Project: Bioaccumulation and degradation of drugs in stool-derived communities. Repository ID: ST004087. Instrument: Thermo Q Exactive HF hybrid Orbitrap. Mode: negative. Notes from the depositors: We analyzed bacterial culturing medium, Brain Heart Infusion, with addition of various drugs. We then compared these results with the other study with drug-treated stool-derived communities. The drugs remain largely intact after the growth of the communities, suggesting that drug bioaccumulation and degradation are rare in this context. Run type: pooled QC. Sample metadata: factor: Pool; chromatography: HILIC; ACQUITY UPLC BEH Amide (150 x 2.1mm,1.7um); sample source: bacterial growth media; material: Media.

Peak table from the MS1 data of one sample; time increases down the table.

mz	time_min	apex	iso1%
315.028	0.56	1.3e5	-
223.109	0.56	1.2e5	-
139.006	0.56	1.2e5	-
153.066	0.56	1.3e6	-
126.019	0.56	5.6e5	-
329.234	0.56	3.0e5	-
203.129	0.56	2.5e5	-
188.897	0.56	2.3e5	-
190.894	0.56	1.9e5	-
355.128	0.56	1.8e5	-
322.177	0.56	1.7e5	-
210.077	0.57	1.3e6	14
228.124	0.57	5.1e5	-
220.947	0.57	1.6e5	-
95.024	0.58	8.9e5	-
242.013	0.58	5.7e5	-
285.182	0.58	5.3e5	-
330.135	0.58	4.7e5	-
153.030	0.58	4.5e5	-
197.045	0.58	4.4e5	-
255.932	0.58	3.8e5	-
250.109	0.58	3.5e5	-
309.146	0.58	1.9e5	-
231.014	0.58	1.6e5	-
109.040	0.58	1.6e5	-
130.022	0.58	1.6e5	-
241.156	0.58	1.5e5	-
252.948	0.58	1.4e5	-
216.980	0.58	4.9e5	-
127.076	0.58	4.1e5	-
167.034	0.58	4.1e5	-
421.187	0.58	3.4e5	-
273.089	0.58	2.9e5	-
259.083	0.58	2.7e5	-
259.155	0.58	2.7e5	-
185.043	0.58	1.9e5	-
257.984	0.58	1.6e5	-
437.291	0.58	1.5e5	-
143.051	0.58	1.5e5	-
208.061	0.58	1.2e5	-
182.009	0.59	4.8e5	-
205.073	0.59	3.8e5	-
157.086	0.59	3.4e5	-
174.059	0.59	2.4e5	-
218.085	0.60	1.1e6	-
229.033	0.60	6.5e5	-
323.099	0.60	4.1e5	-
247.119	0.60	3.7e5	-
279.109	0.60	3.0e5	-
207.051	0.60	2.5e5	-
199.072	0.60	1.9e5	-
115.076	0.60	1.8e5	-
333.028	0.60	1.8e5	-
147.044	0.60	1.6e5	-
274.093	0.60	1.5e5	-
199.978	0.60	1.4e5	-
189.113	0.60	1.4e5	-
239.112	0.60	1.3e5	-
257.067	0.60	1.2e5	-
260.970	0.61	9.4e5	-
271.167	0.61	5.7e5	16
257.114	0.61	4.3e5	-
230.082	0.61	3.1e5	-
108.045	0.61	2.3e5	-
360.168	0.61	2.1e5	-
301.974	0.61	2.1e5	-
295.086	0.61	1.9e5	-
317.172	0.61	1.9e5	-
289.156	0.61	1.5e5	-
179.046	0.61	1.4e5	-
295.130	0.61	1.2e5	-
124.991	0.61	1.2e5	-
209.082	0.61	1.2e5	-
382.199	0.61	1.3e6	25
142.032	0.61	8.8e5	-
186.023	0.61	8.7e5	-
249.153	0.61	6.5e5	-
220.098	0.61	5.0e5	-
198.077	0.61	2.8e5	-
128.071	0.61	2.5e5	-
339.156	0.61	2.0e5	-
175.097	0.61	1.3e5	-
184.043	0.61	1.3e5	-
185.081	0.62	1.2e6	9
305.115	0.62	1.0e6	20
203.056	0.62	9.0e5	-
99.044	0.62	7.7e5	-
358.150	0.62	5.7e5	-
202.965	0.62	5.3e5	-
171.027	0.62	2.4e5	-
358.166	0.62	2.2e5	-
123.019	0.62	2.0e5	-
185.962	0.62	1.8e5	-
63.961	0.62	1.5e5	-
321.147	0.62	1.3e5	-
205.029	0.62	1.2e5	-
257.151	0.63	9.4e5	15
78.985	0.63	7.7e5	-
180.981	0.63	4.8e5	-
125.024	0.63	4.6e5	-
